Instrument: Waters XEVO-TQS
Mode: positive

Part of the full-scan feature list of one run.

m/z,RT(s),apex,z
148.952,109,8.9e6,-
116.373,109,7.6e6,-
256.609,109,6.6e6,-
98.388,109,6.6e6,-
148.440,109,6.3e6,-
199.388,109,5.0e6,-
219.038,109,4.7e6,-
198.876,109,4.7e6,-
256.673,109,4.3e6,-
198.684,109,4.1e6,-
199.068,109,4.0e6,-
158.233,110,8.1e6,-
158.425,110,8.0e6,-
199.580,110,7.8e6,-
159.193,110,5.5e6,-
218.654,110,5.4e6,-
115.989,110,4.6e6,-
198.812,110,4.4e6,-
256.545,110,4.3e6,-
97.556,110,4.1e6,-
115.925,110,4.1e6,-
256.993,110,4.1e6,-
199.132,110,4.1e6,-
157.529,111,1.5e7,-
199.900,111,8.3e6,-
256.801,111,6.1e6,-
116.309,111,4.1e6,-
176.474,112,4.8e6,-
181.275,112,4.1e6,-
163.417,113,5.1e6,-
97.684,113,4.8e6,-
149.272,114,4.8e6,-
142.679,114,4.6e6,-
227.038,115,4.2e6,-
98.068,116,4.9e6,-
101.972,116,4.0e6,-
161.433,118,4.3e6,-
184.283,118,4.0e6,-
103.956,119,4.1e6,-
143.832,120,4.1e6,-
163.289,121,5.0e6,-
123.926,124,4.8e6,-
119.318,126,4.6e6,-
300.900,127,4.4e6,-
140.375,127,4.1e6,-
123.734,130,4.5e6,-
118.101,130,4.4e6,-
194.780,131,4.3e6,-
160.409,132,4.4e6,-
218.654,132,4.0e6,-
301.028,133,4.3e6,-
98.324,133,4.3e6,-
300.836,134,5.2e6,-
161.369,134,4.7e6,-
97.236,134,4.1e6,-
148.376,136,4.9e6,-
227.102,136,4.1e6,-
142.935,137,4.3e6,-
97.748,140,4.3e6,-
123.798,142,4.1e6,-
301.796,143,1.0e7,-
201.756,143,9.4e6,-
302.116,143,9.3e6,-
301.988,143,8.3e6,-
202.396,143,8.1e6,-
302.244,143,8.1e6,-
301.668,143,7.9e6,-
301.924,143,7.7e6,-
301.604,143,7.5e6,-
301.860,143,7.3e6,-
301.540,143,6.5e6,-
184.283,143,4.1e6,-
127.702,143,4.0e6,-
201.884,144,1.2e7,-
202.204,144,1.2e7,-
201.820,144,1.1e7,-
202.012,144,1.1e7,-
201.692,144,1.1e7,-
202.268,144,9.5e6,-
201.628,144,8.0e6,-
202.332,144,7.5e6,-
301.732,144,7.3e6,-
302.052,144,7.1e6,-
302.180,144,6.2e6,-
201.564,144,6.1e6,-
202.460,144,4.7e6,-
96.468,144,4.6e6,-
142.871,144,4.5e6,-
202.140,145,1.2e7,-
202.076,145,1.1e7,-
201.948,145,1.0e7,-
95.380,145,4.4e6,-
58.449,145,4.1e6,-
117.973,149,4.1e6,-
60.689,150,6.0e6,-
128.086,150,5.0e6,-
149.848,150,4.2e6,-
177.306,150,4.2e6,-
300.964,151,4.3e6,-
117.653,152,4.4e6,-
282.787,152,4.3e6,-
133.015,152,4.3e6,-
164.249,152,4.1e6,-
119.318,153,4.3e6,-
143.127,153,4.3e6,-
102.036,153,4.1e6,-
96.276,154,4.4e6,-
192.539,154,4.0e6,-
97.620,156,4.2e6,-
142.807,157,4.9e6,-
136.919,157,4.6e6,-
149.592,157,4.1e6,-
136.023,158,3.6e7,-
118.998,158,4.8e6,-
137.047,158,4.2e6,-
136.727,158,4.0e6,-
135.767,159,4.2e7,-
135.959,159,4.0e7,-
135.831,159,4.0e7,-
135.895,159,3.8e7,-
136.087,159,3.7e7,-
135.703,159,3.4e7,-
136.151,159,3.4e7,-
135.575,159,3.3e7,-
135.639,159,3.1e7,-
136.215,159,3.0e7,-
135.511,159,2.6e7,-
135.447,159,2.6e7,-
136.279,159,1.9e7,-
136.343,159,1.5e7,-
136.407,159,9.1e6,-
135.383,159,8.9e6,-
119.062,159,4.2e6,-
136.599,159,4.1e6,-
136.983,160,4.1e6,-
60.625,163,4.9e6,-
183.451,165,4.1e6,-
98.004,165,4.0e6,-
227.102,167,4.3e6,-
142.999,169,4.6e6,-
122.326,170,5.0e6,-
300.452,174,4.2e6,-
142.615,174,4.1e6,-
60.561,175,4.1e6,-
143.896,175,4.1e6,-
161.753,176,5.3e6,-
111.317,179,5.3e6,-
110.549,179,4.9e6,-
110.485,179,4.8e6,-
110.741,180,8.1e6,-
60.753,180,5.7e6,-
199.388,180,4.2e6,-
142.935,181,5.1e6,-
142.231,181,4.4e6,-
128.278,182,4.5e6,-
144.984,182,4.1e6,-
199.452,183,4.7e6,-
301.092,183,4.1e6,-
173.018,184,5.1e6,-
198.940,185,4.5e6,-
172.762,187,4.6e6,-
172.698,187,4.5e6,-
144.792,187,4.5e6,-
127.958,188,5.7e6,-
118.934,188,4.0e6,-
267.425,189,1.1e8,-
268.385,189,5.1e7,-
267.361,189,4.3e7,-
268.449,189,3.8e7,-
268.513,189,2.9e7,-
268.833,189,2.6e7,-
268.770,189,2.4e7,-
268.578,189,2.2e7,-
268.641,189,2.2e7,-
269.218,189,1.7e7,-
269.410,189,7.2e6,-
269.474,189,6.8e6,-
61.137,189,5.4e6,-
128.086,189,5.2e6,-
269.538,189,4.8e6,-
173.274,189,4.2e6,-
268.001,190,1.3e8,-
267.937,190,1.3e8,-
267.809,190,1.3e8,-
267.745,190,1.3e8,-
267.681,190,1.3e8,-
267.617,190,1.3e8,-
268.065,190,1.3e8,-
268.129,190,1.3e8,-
267.873,190,1.3e8,-
268.193,190,1.3e8,-
267.553,190,1.3e8,-
267.489,190,1.3e8,-
268.257,190,1.2e8,-
268.321,190,8.0e7,-
135.895,190,3.2e7,-
135.959,190,3.1e7,-
136.023,190,2.9e7,-
135.639,190,2.7e7,-
136.151,190,2.6e7,-
